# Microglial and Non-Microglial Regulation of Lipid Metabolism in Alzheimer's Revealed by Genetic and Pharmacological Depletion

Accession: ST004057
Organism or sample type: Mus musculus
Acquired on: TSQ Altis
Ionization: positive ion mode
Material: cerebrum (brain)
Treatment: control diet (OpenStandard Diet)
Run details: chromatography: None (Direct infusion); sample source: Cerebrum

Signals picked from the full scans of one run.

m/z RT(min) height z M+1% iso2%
588.5 0.21 1.0e5 - - -
594.4 0.21 8.4e4 - - -
598.2 0.21 7.3e4 - - -
599.3 0.23 1.5e5 - - -
368.2 0.23 1.3e5 - - -
539.3 0.23 9.5e4 - - -
476.2 0.23 9.2e4 - - -
579.6 0.23 9.0e4 - - -
402.2 0.24 6.7e5 - - -
400.2 0.24 6.4e5 - - -
372.2 0.24 5.1e5 - - -
515.3 0.24 4.1e5 - - -
457.2 0.24 3.9e5 - - -
545.3 0.24 3.7e5 1 52 -
547.3 0.24 3.7e5 - - -
399.3 0.24 3.6e5 - - -
542.4 0.24 3.1e5 - - -
395.1 0.24 2.7e5 - - -
589.4 0.24 2.5e5 - - -
415.2 0.24 2.5e5 - - -
575.3 0.24 2.4e5 - - -
548.3 0.24 2.4e5 - - -
529.2 0.24 2.4e5 1 46 -
411.2 0.24 2.3e5 - - -
565.3 0.24 2.3e5 - - -
507.2 0.24 2.3e5 - - -
483.2 0.24 2.1e5 - - -
383.1 0.24 2.1e5 - - -
441.2 0.24 2.1e5 - - -
448.2 0.24 2.1e5 - - -
525.3 0.24 2.0e5 - - -
404.2 0.24 1.9e5 - - -
527.3 0.24 1.9e5 - - -
543.3 0.24 1.8e5 - - -
596.3 0.24 1.8e5 - - -
521.3 0.24 1.7e5 - - -
510.3 0.24 1.7e5 - - -
477.2 0.24 1.7e5 - - -
583.4 0.24 1.6e5 - - -
499.2 0.24 1.6e5 - - -
557.3 0.24 1.6e5 - - -
386.2 0.24 1.6e5 - - -
566.3 0.24 1.5e5 - - -
453.2 0.24 1.5e5 - - -
417.1 0.24 1.5e5 - - -
410.1 0.24 1.5e5 - - -
482.2 0.24 1.5e5 - - -
451.1 0.24 1.4e5 - - -
374.2 0.24 1.4e5 - - -
478.2 0.24 1.4e5 - - -
466.3 0.24 1.3e5 - - -
574.3 0.24 1.3e5 - - -
555.2 0.24 1.3e5 - - -
474.2 0.24 1.3e5 - - -
586.4 0.24 1.3e5 - - -
424.2 0.24 1.3e5 - - -
552.3 0.24 1.3e5 - - -
554.4 0.24 1.2e5 - - -
454.2 0.24 1.2e5 - - -
597.3 0.24 1.1e5 - - -
536.2 0.24 1.1e5 - - -
382.1 0.24 1.0e5 - - -
558.3 0.24 1.0e5 - - -
480.2 0.24 1.0e5 - - -
370.2 0.24 1.0e5 - - -
568.3 0.24 9.6e4 - - -
538.3 0.24 9.3e4 - - -
462.1 0.24 7.2e4 - - -
436.2 0.24 6.7e4 - - -
434.1 0.24 5.8e4 - - -
151.0 0.26 1.8e5 1 13 -
153.0 0.26 1.6e5 1 17 -
156.0 0.26 1.2e5 - - -
150.1 0.26 4.4e4 - - -
550.0 0.26 2.2e4 - - -
497.8 0.29 4.7e4 - - -
364.1 0.38 1.1e5 - - -
450.7 0.39 3.7e4 - - -
553.1 0.42 4.9e4 - - -
566.7 0.42 3.5e4 - - -
